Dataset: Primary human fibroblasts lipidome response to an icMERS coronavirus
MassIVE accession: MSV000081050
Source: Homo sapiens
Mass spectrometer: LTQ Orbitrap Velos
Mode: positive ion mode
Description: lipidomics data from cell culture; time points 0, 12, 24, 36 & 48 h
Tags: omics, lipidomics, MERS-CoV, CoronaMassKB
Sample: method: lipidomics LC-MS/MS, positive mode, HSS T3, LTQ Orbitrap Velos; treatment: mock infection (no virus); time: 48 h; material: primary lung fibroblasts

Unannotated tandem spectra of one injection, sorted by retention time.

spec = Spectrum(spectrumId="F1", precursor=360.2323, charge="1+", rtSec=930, data=[
    (121.0524, 73),
    (128.9529, 93),
    (137.0826, 194),
    (144.9706, 90),
    (165.1095, 62),
    (181.0206, 87),
    (197.0315, 58),
    (208.1522, 95),
    (221.2082, 87),
    (239.1289, 121),
    (246.1380, 85),
    (249.2943, 84),
    (253.2494, 109),
    (254.2861, 223),
    (255.2350, 229),
    (273.2361, 134),
    (274.9622, 234),
    (276.2015, 81),
    (277.2573, 59),
    (283.2356, 133),
    (287.6894, 60),
    (290.1990, 110),
    (293.3257, 75),
    (297.2618, 60),
    (299.9410, 66),
    (301.2273, 84),
    (304.2203, 213),
    (315.2700, 99),
    (316.3751, 85),
    (317.0829, 78),
    (319.3894, 76),
    (325.3354, 204),
    (330.2659, 151),
    (340.3162, 86),
    (342.3915, 1000),
    (343.2916, 576)
])

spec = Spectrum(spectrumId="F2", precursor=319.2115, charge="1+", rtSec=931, data=[
    (113.0680, 14),
    (123.0194, 23),
    (137.0917, 29),
    (149.0204, 33),
    (151.0939, 15),
    (163.1393, 11),
    (165.1721, 10),
    (175.1613, 14),
    (177.1203, 11),
    (179.1296, 37),
    (191.1029, 26),
    (193.0361, 13),
    (197.1528, 250),
    (207.0385, 269),
    (219.2061, 26),
    (221.2035, 12),
    (235.1249, 10),
    (243.2348, 15),
    (245.1466, 34),
    (259.2883, 14),
    (263.1176, 1000),
    (273.2380, 28),
    (275.0865, 15),
    (283.3084, 16),
    (287.1843, 11),
    (291.2992, 16),
    (301.2158, 251),
    (302.3017, 19),
    (319.2146, 20)
])

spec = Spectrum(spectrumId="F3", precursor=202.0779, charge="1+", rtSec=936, data=[
    (58.0686, 93),
    (100.0900, 68),
    (103.8677, 96),
    (132.1083, 125),
    (142.0740, 575),
    (156.0993, 61),
    (159.0181, 129),
    (184.2253, 1000),
    (185.1642, 989),
    (200.0427, 51)
])

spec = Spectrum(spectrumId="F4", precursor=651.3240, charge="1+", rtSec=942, data=[
    (169.1048, 104),
    (183.9917, 195),
    (294.2786, 113),
    (295.0224, 109),
    (311.2920, 108),
    (312.9291, 127),
    (329.1737, 182),
    (337.3210, 420),
    (349.3760, 255),
    (350.1491, 166),
    (368.1169, 100),
    (451.3448, 128),
    (463.2603, 141),
    (482.2685, 157),
    (491.4360, 124),
    (531.7750, 156),
    (535.5432, 462),
    (538.5051, 193),
    (548.5057, 391),
    (565.3547, 161),
    (566.3553, 284),
    (588.3981, 103),
    (590.3615, 412),
    (591.4559, 597),
    (592.3455, 113),
    (593.1819, 272),
    (598.3583, 236),
    (606.2798, 281),
    (607.2282, 127),
    (616.5424, 145),
    (621.6997, 117),
    (622.3606, 100),
    (625.7712, 168),
    (633.5627, 1000),
    (634.5397, 258),
    (642.1108, 122)
])

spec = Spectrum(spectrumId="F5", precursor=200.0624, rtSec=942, data=[
    (199.0545, 31),
    (199.1110, 8),
    (199.1483, 6),
    (199.1743, 7),
    (199.1931, 6),
    (200.0059, 6),
    (200.0143, 6),
    (200.0228, 6),
    (200.0308, 5),
    (200.0621, 1000),
    (200.1006, 8),
    (200.1252, 7),
    (200.1345, 6),
    (200.1622, 20),
    (200.2014, 102),
    (200.2372, 40)
])

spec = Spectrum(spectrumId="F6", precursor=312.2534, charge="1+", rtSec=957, data=[
    (105.0380, 67),
    (149.0257, 13),
    (181.1735, 16),
    (182.2248, 26),
    (183.0750, 1000),
    (191.2067, 12),
    (193.1793, 27),
    (207.2449, 18),
    (209.1775, 37),
    (217.1491, 15),
    (220.1495, 14),
    (221.1936, 14),
    (233.1600, 29),
    (234.2634, 66),
    (235.2516, 23),
    (238.2631, 22),
    (252.1483, 17),
    (253.2422, 12),
    (254.0947, 20),
    (257.1524, 10),
    (263.2981, 22),
    (271.2925, 15),
    (276.2867, 17),
    (280.3414, 29),
    (281.2543, 56),
    (284.3557, 25),
    (294.2709, 278),
    (295.2792, 106),
    (297.1593, 15)
])

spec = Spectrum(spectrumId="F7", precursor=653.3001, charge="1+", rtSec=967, data=[
    (499.3508, 13),
    (500.3642, 13),
    (523.2918, 10),
    (541.2088, 195),
    (542.2207, 15),
    (551.3404, 15),
    (569.3867, 11),
    (579.3672, 82),
    (595.3922, 15),
    (597.3237, 1000),
    (598.3434, 84),
    (635.3666, 59)
])

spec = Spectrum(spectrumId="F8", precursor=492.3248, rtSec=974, data=[
    (111.1329, 10),
    (253.1945, 11),
    (270.2350, 12),
    (340.0369, 11),
    (364.3292, 16),
    (380.4109, 21),
    (381.2592, 15),
    (405.2719, 343),
    (407.2180, 15),
    (419.2850, 25),
    (429.4280, 15),
    (431.4472, 12),
    (436.4318, 19),
    (447.3792, 43),
    (456.2839, 13),
    (474.4932, 131),
    (475.3773, 1000),
    (476.2093, 11),
    (484.0206, 140)
])

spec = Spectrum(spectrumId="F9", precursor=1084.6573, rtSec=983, data=[
    (251.0478, 33),
    (309.2057, 27),
    (311.1633, 22),
    (313.1910, 17),
    (327.2229, 34),
    (329.1566, 118),
    (353.2848, 27),
    (355.1708, 16),
    (397.2743, 21),
    (415.3336, 15),
    (419.2926, 15),
    (441.3203, 25),
    (463.3299, 17),
    (477.3539, 144),
    (485.3828, 23),
    (521.3668, 21),
    (523.2952, 15),
    (529.3348, 24),
    (573.3741, 21),
    (617.3645, 17),
    (637.5377, 18),
    (653.4103, 16),
    (741.4233, 23),
    (785.5726, 20),
    (829.6649, 16),
    (831.5458, 15),
    (859.6102, 15),
    (875.6083, 18),
    (962.4343, 18),
    (963.5944, 269),
    (979.7124, 25),
    (999.8643, 14),
    (1023.6127, 38),
    (1066.8512, 91),
    (1067.6573, 1000),
    (1068.3965, 15)
])

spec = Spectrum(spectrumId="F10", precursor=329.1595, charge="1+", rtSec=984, data=[
    (98.9839, 1000),
    (117.0699, 138),
    (126.9952, 62),
    (133.0659, 62),
    (149.0595, 120),
    (162.1837, 61),
    (174.9921, 173),
    (179.0712, 75),
    (187.1117, 470),
    (207.1290, 86),
    (209.0972, 262),
    (226.8860, 70),
    (228.1965, 156),
    (251.1432, 204),
    (268.2633, 769),
    (269.1904, 95),
    (271.9016, 64),
    (314.8016, 52)
])

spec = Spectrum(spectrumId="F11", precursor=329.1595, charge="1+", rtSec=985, data=[
    (117.0397, 49),
    (149.0036, 22),
    (156.8992, 46),
    (174.9535, 53),
    (183.0515, 15),
    (185.0792, 17),
    (187.0423, 95),
    (188.1425, 22),
    (192.0357, 17),
    (193.1159, 20),
    (195.0474, 27),
    (197.0560, 21),
    (201.1438, 17),
    (205.2317, 23),
    (206.1971, 36),
    (207.1255, 94),
    (209.1067, 77),
    (211.1737, 16),
    (213.0658, 235),
    (216.9861, 247),
    (227.2525, 24),
    (228.2830, 34),
    (239.2566, 16),
    (245.1590, 29),
    (251.0337, 210),
    (252.9465, 336),
    (259.1665, 54),
    (268.2334, 229),
    (269.0998, 309),
    (273.0033, 1000),
    (283.1749, 25),
    (284.2919, 19),
    (286.1490, 21),
    (293.2081, 37),
    (311.2257, 219),
    (312.3313, 63)
])

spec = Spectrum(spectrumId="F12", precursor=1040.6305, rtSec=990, data=[
    (251.2128, 24),
    (253.2348, 12),
    (265.2524, 15),
    (309.2432, 14),
    (311.1892, 25),
    (313.2493, 12),
    (327.2365, 13),
    (329.2275, 98),
    (353.3204, 25),
    (355.2710, 16),
    (371.2756, 10),
    (375.2896, 11),
    (397.2131, 21),
    (415.3353, 18),
    (419.3105, 13),
    (441.4020, 22),
    (477.4169, 116),
    (485.4061, 23),
    (521.3812, 20),
    (529.3966, 19),
    (549.4437, 12),
    (653.5861, 19),
    (655.5979, 11),
    (697.7908, 13),
    (741.6137, 11),
    (815.7025, 15),
    (831.6927, 12),
    (918.8224, 15),
    (919.6742, 221),
    (935.8093, 11),
    (979.8073, 14),
    (1023.7108, 1000)
])

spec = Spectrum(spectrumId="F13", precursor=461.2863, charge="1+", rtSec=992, data=[
    (135.0805, 577),
    (140.1436, 1000),
    (149.0606, 530),
    (181.0363, 350),
    (215.8124, 287),
    (231.2469, 295),
    (249.0803, 297),
    (255.1382, 756),
    (261.9086, 350),
    (348.2870, 797)
])

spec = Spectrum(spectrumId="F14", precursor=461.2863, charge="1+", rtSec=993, data=[
    (140.1185, 192),
    (149.0468, 99),
    (209.0846, 58),
    (225.1590, 113),
    (227.0634, 70),
    (235.2957, 75),
    (237.2790, 63),
    (283.2047, 103),
    (303.3374, 66),
    (321.3464, 223),
    (339.2589, 224),
    (341.2514, 121),
    (347.3813, 179),
    (348.3411, 1000),
    (349.4139, 142),
    (359.0392, 82),
    (361.3586, 187),
    (362.3004, 81),
    (373.3059, 112),
    (374.4011, 205),
    (387.2978, 127),
    (393.3788, 73),
    (401.1926, 285),
    (403.0850, 135),
    (405.2259, 449),
    (415.3730, 99),
    (416.4061, 93),
    (417.3501, 118),
    (419.4553, 139),
    (425.4084, 74),
    (430.3100, 64),
    (431.4367, 169),
    (443.3788, 934),
    (444.3115, 191),
    (444.9323, 53),
    (453.2879, 192)
])

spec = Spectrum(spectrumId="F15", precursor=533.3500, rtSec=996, data=[
    (107.0041, 30),
    (140.0102, 25),
    (171.2001, 26),
    (195.0028, 1000),
    (205.0062, 25),
    (219.2369, 27),
    (249.2425, 31),
    (257.8424, 27),
    (334.7286, 40),
    (339.2891, 383),
    (367.0790, 32),
    (420.2869, 30),
    (421.1784, 41),
    (437.7136, 29),
    (496.8355, 32)
])

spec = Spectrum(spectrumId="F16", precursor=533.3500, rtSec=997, data=[
    (176.9576, 46),
    (194.9032, 1000),
    (196.0501, 98),
    (198.1853, 61),
    (217.1661, 51),
    (247.2614, 66),
    (255.2450, 86),
    (258.9311, 40),
    (310.9544, 85),
    (334.7643, 50),
    (339.3712, 90),
    (349.3340, 52),
    (360.0180, 42),
    (376.4642, 76),
    (383.2731, 55),
    (401.4000, 69),
    (413.4757, 39),
    (428.2351, 49),
    (434.3051, 47),
    (449.2003, 37),
    (459.2517, 94),
    (462.3185, 57),
    (473.3437, 172),
    (474.3896, 103),
    (475.4408, 95),
    (477.3247, 373),
    (487.4035, 62),
    (488.9980, 138),
    (495.4413, 36),
    (496.1875, 173),
    (497.5529, 57),
    (503.0940, 36),
    (506.4485, 54),
    (515.4197, 751),
    (516.4405, 264),
    (524.8419, 98)
])

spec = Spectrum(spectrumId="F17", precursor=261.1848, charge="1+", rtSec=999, data=[
    (107.0937, 58),
    (121.0327, 19),
    (135.1261, 326),
    (139.0446, 68),
    (149.0630, 485),
    (151.0677, 28),
    (163.1000, 605),
    (165.1697, 14),
    (169.1368, 14),
    (173.0538, 81),
    (177.0783, 1000),
    (177.9977, 27),
    (187.1939, 70),
    (189.1614, 26),
    (191.1139, 303),
    (201.1238, 74),
    (203.1949, 80),
    (205.1574, 349),
    (215.2549, 104),
    (216.2465, 11),
    (217.1901, 127),
    (223.2082, 15),
    (231.2152, 14),
    (233.2256, 31),
    (243.2516, 710),
    (244.2409, 35)
])

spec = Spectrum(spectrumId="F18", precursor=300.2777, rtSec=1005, data=[
    (123.1171, 17),
    (140.1434, 371),
    (141.1472, 14),
    (193.0859, 6),
    (232.9407, 5),
    (239.2360, 12),
    (247.2426, 6),
    (263.7332, 175),
    (264.2353, 35),
    (291.7654, 15),
    (300.2776, 1000)
])

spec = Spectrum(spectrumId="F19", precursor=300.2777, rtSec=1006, data=[
    (123.1605, 31),
    (136.0691, 16),
    (140.0798, 1000),
    (141.0357, 91),
    (163.7937, 10),
    (174.0168, 12),
    (177.2202, 25),
    (191.2079, 10),
    (205.1794, 11),
    (207.1902, 14),
    (221.2056, 12),
    (239.2687, 55),
    (240.1524, 35),
    (242.2804, 11),
    (244.9389, 19),
    (247.2625, 33),
    (255.2634, 19),
    (256.1454, 16),
    (258.1090, 10),
    (263.8316, 499),
    (265.3133, 16),
    (272.3119, 22),
    (282.2431, 185),
    (283.2187, 174),
    (284.0932, 19),
    (289.1885, 12),
    (292.1820, 120)
])

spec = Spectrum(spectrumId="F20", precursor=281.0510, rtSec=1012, data=[
    (71.0351, 14),
    (95.0981, 19),
    (97.0415, 41),
    (111.0496, 36),
    (121.0941, 16),
    (123.0754, 45),
    (127.0683, 12),
    (135.1492, 23),
    (137.0531, 23),
    (139.0984, 18),
    (141.0197, 24),
    (147.1076, 16),
    (149.1605, 29),
    (151.0056, 30),
    (153.1201, 35),
    (155.1448, 31),
    (161.1224, 13),
    (169.0816, 61),
    (179.2111, 18),
    (183.2156, 25),
    (185.2043, 19),
    (189.1689, 18),
    (193.1630, 27),
    (195.1362, 19),
    (205.1992, 14),
    (207.2568, 21),
    (221.2383, 30),
    (223.0997, 111),
    (225.1176, 13),
    (235.1931, 171),
    (237.1996, 15),
    (239.1899, 36),
    (245.1735, 234),
    (253.2503, 56),
    (263.2022, 1000),
    (264.2268, 31)
])

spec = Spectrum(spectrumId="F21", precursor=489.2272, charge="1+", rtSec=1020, data=[
    (105.0024, 307),
    (111.0012, 53),
    (118.9603, 187),
    (137.0074, 15),
    (143.0935, 26),
    (145.0586, 16),
    (157.0498, 58),
    (173.0476, 46),
    (185.0161, 77),
    (191.0357, 29),
    (197.0990, 30),
    (203.0990, 77),
    (207.0670, 115),
    (209.0682, 153),
    (215.1201, 22),
    (223.1902, 32),
    (225.0836, 29),
    (228.9532, 286),
    (231.1624, 44),
    (233.0641, 191),
    (247.0124, 184),
    (249.1490, 42),
    (263.0290, 100),
    (265.1470, 190),
    (281.0665, 21),
    (293.0819, 751),
    (317.1789, 17),
    (335.2715, 25),
    (367.2039, 43),
    (369.1467, 735),
    (377.2156, 365),
    (383.1196, 1000),
    (417.4884, 28),
    (429.1643, 16),
    (471.2884, 126),
    (472.4232, 43)
])

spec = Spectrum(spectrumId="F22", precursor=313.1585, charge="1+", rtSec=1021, data=[
    (90.9905, 194),
    (104.9975, 14),
    (149.0017, 52),
    (189.0597, 11),
    (193.1282, 15),
    (201.0449, 11),
    (207.1666, 24),
    (214.1931, 10),
    (217.0454, 789),
    (228.9861, 12),
    (235.0510, 368),
    (253.1546, 18),
    (257.1059, 21),
    (267.2753, 11),
    (271.2041, 13),
    (277.0528, 14),
    (281.3249, 18),
    (284.2589, 79),
    (285.2974, 67),
    (295.1322, 1000),
    (296.1237, 25)
])

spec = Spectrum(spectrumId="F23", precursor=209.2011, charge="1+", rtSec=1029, data=[
    (103.1068, 39),
    (109.0776, 23),
    (109.9223, 16),
    (121.1369, 47),
    (123.1586, 53),
    (124.1282, 58),
    (130.0795, 67),
    (133.1285, 32),
    (135.1746, 86),
    (137.0696, 79),
    (139.1465, 100),
    (149.1028, 99),
    (151.0682, 41),
    (153.1278, 219),
    (162.2069, 19),
    (165.0295, 127),
    (167.0881, 84),
    (168.1360, 85),
    (173.0510, 23),
    (182.9254, 36),
    (191.1750, 1000),
    (191.9267, 61)
])

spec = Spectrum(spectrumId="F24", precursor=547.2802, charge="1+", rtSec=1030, data=[
    (128.9386, 11),
    (221.2493, 11),
    (252.1653, 15),
    (310.3516, 14),
    (336.1263, 14),
    (349.2271, 37),
    (383.3867, 20),
    (405.4743, 14),
    (425.4608, 37),
    (429.3913, 13),
    (435.5230, 23),
    (436.4116, 45),
    (443.3857, 16),
    (457.5219, 13),
    (461.5560, 80),
    (462.5287, 99),
    (463.5179, 15),
    (474.5569, 10),
    (475.3147, 20),
    (485.5753, 10),
    (487.3223, 1000),
    (488.3419, 35),
    (489.4630, 25),
    (490.4345, 23),
    (502.3842, 11),
    (503.4675, 12),
    (504.2511, 11),
    (505.3592, 828),
    (506.3634, 26),
    (517.6683, 20),
    (519.0110, 22),
    (530.3597, 339),
    (531.4703, 519),
    (539.3390, 15)
])

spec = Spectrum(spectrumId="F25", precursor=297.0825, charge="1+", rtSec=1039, data=[
    (81.0848, 55),
    (91.1082, 47),
    (95.1021, 119),
    (97.0959, 60),
    (109.0432, 229),
    (113.1478, 61),
    (119.1041, 71),
    (123.0629, 140),
    (125.1002, 43),
    (127.0358, 51),
    (137.0215, 335),
    (141.0917, 42),
    (149.0558, 86),
    (151.0345, 414),
    (165.1923, 73),
    (167.1268, 56),
    (169.1172, 47),
    (175.1461, 36),
    (177.1653, 154),
    (179.0816, 159),
    (181.1815, 151),
    (191.1662, 125),
    (193.1276, 77),
    (195.1640, 112),
    (205.2043, 143),
    (219.1023, 1000),
    (223.1299, 43),
    (225.1286, 41),
    (237.1753, 34),
    (241.1536, 81),
    (251.1729, 64),
    (253.2327, 57),
    (255.2161, 37),
    (261.2534, 677),
    (279.3221, 974),
    (281.0405, 419)
])

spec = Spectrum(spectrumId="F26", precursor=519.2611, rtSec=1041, data=[
    (195.1014, 64),
    (269.2621, 66),
    (287.2713, 54),
    (291.1682, 69),
    (300.3186, 76),
    (302.3564, 54),
    (305.3571, 83),
    (344.2398, 56),
    (347.1914, 89),
    (353.1728, 82),
    (359.2169, 73),
    (366.3909, 62),
    (383.3720, 70),
    (390.4197, 129),
    (416.4488, 67),
    (421.4657, 219),
    (425.4659, 77),
    (431.4684, 101),
    (432.4306, 197),
    (433.4819, 448),
    (445.4040, 115),
    (459.4393, 224),
    (461.5089, 94),
    (463.3793, 236),
    (471.4809, 62),
    (475.2990, 115),
    (476.1854, 155),
    (477.1347, 55),
    (481.4550, 273),
    (483.5095, 209),
    (487.0784, 117),
    (488.5869, 202),
    (489.4396, 85),
    (501.4397, 1000),
    (502.3809, 62),
    (511.2174, 83)
])

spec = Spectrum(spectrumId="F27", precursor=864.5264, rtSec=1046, data=[
    (309.1292, 12),
    (311.1685, 11),
    (329.2079, 50),
    (353.1920, 15),
    (373.2714, 12),
    (477.2853, 60),
    (521.3136, 19),
    (639.5121, 28),
    (653.4461, 10),
    (655.5090, 13),
    (697.3583, 12),
    (699.5575, 17),
    (741.5757, 14),
    (743.4843, 409),
    (744.2155, 13),
    (759.4841, 17),
    (803.6031, 17),
    (846.9324, 122),
    (847.5757, 1000),
    (848.3271, 25)
])

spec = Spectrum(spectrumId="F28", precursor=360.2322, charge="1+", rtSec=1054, data=[
    (128.9933, 291),
    (145.8928, 81),
    (149.9187, 214),
    (161.1761, 156),
    (193.1339, 144),
    (196.1658, 108),
    (197.0520, 93),
    (198.2443, 103),
    (211.2442, 160),
    (221.1261, 209),
    (231.1624, 212),
    (232.1283, 251),
    (234.1747, 264),
    (237.2204, 187),
    (243.1458, 259),
    (244.2520, 86),
    (275.0180, 148),
    (295.7788, 220),
    (297.3453, 219),
    (299.2012, 279),
    (300.1326, 195),
    (301.0725, 226),
    (302.2302, 303),
    (304.1791, 86),
    (313.3132, 130),
    (314.3414, 212),
    (315.1416, 893),
    (317.1887, 155),
    (318.1651, 89),
    (324.3300, 630),
    (325.1695, 307),
    (330.3758, 95),
    (332.3020, 211),
    (342.2165, 1000),
    (343.1285, 352),
    (345.2294, 97)
])

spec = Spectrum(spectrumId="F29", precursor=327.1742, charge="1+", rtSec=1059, data=[
    (105.0203, 41),
    (120.8529, 12),
    (140.0605, 23),
    (148.9914, 12),
    (155.1916, 12),
    (174.9487, 25),
    (183.1103, 25),
    (205.0871, 63),
    (207.0385, 1000),
    (207.8910, 26),
    (214.2205, 40),
    (221.1276, 11),
    (223.1199, 25),
    (225.1537, 35),
    (226.9949, 15),
    (229.2006, 13),
    (231.1303, 22),
    (239.1555, 24),
    (249.0545, 60),
    (250.9656, 137),
    (253.1693, 18),
    (267.2056, 29),
    (271.1380, 18),
    (284.2069, 40),
    (291.2337, 11),
    (295.2367, 29),
    (309.2143, 239),
    (310.2491, 14)
])

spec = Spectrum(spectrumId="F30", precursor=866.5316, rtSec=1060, data=[
    (329.2208, 30),
    (330.1660, 22),
    (354.4225, 11),
    (477.3391, 19),
    (478.3665, 17),
    (479.5535, 18),
    (525.4267, 14),
    (641.5361, 18),
    (743.5117, 16),
    (744.6001, 106),
    (745.5289, 279),
    (805.7425, 20),
    (848.8774, 128),
    (849.5850, 1000),
    (850.4991, 15)
])
